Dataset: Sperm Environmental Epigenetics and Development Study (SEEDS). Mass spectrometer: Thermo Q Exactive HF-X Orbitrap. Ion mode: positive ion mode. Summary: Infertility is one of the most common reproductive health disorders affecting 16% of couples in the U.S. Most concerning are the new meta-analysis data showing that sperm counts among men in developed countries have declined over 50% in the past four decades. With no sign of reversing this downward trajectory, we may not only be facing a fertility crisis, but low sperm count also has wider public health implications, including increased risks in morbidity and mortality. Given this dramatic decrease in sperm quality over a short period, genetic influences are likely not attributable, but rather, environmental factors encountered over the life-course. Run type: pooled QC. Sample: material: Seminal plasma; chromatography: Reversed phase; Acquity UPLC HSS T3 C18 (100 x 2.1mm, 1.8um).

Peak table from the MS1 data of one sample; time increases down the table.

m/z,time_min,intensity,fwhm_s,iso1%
262.1647,3.34,8.5e6,4,-
310.1759,3.34,1.5e6,12,-
331.1648,3.35,2.0e7,5,-
109.0648,3.35,1.3e7,9,-
94.0413,3.35,1.1e7,5,-
119.0730,3.35,1.1e7,5,-
135.0804,3.35,1.1e7,5,-
121.0648,3.35,1.0e7,7,-
118.0651,3.35,7.6e6,5,-
108.0525,3.35,5.3e6,5,-
163.0755,3.35,3.2e6,5,-
121.0818,3.35,2.3e6,6,-
165.0785,3.35,2.0e6,5,-
136.0757,3.35,1.2e6,9,-
160.0132,3.35,1.1e6,10,-
210.0501,3.37,1.8e7,5,-
77.0386,3.37,1.1e7,5,-
79.0542,3.37,9.8e6,5,-
102.0464,3.37,8.9e6,5,-
105.0699,3.37,8.1e6,5,-
269.1105,3.37,4.1e6,6,-
250.0384,3.37,3.6e6,5,-
148.0758,3.37,3.4e6,5,-
266.0108,3.37,2.4e6,6,-
167.0562,3.39,1.6e7,3,-
166.0782,3.39,9.1e6,6,-
166.2206,3.39,5.9e6,5,-
166.6249,3.39,1.9e6,5,-
139.0366,3.41,8.9e5,4,-
102.9703,3.43,9.3e6,14,-
120.9809,3.43,5.6e6,39,-
140.0682,3.43,4.7e6,7,-
318.1657,3.43,4.0e6,4,-
161.0121,3.43,2.3e6,16,-
83.0216,3.43,1.9e6,11,-
230.1387,3.43,1.3e6,4,-
124.0393,3.46,1.0e6,23,-
99.0441,3.46,8.2e5,58,-
511.9028,3.49,3.5e6,6,-
100.0755,3.49,2.8e6,4,-
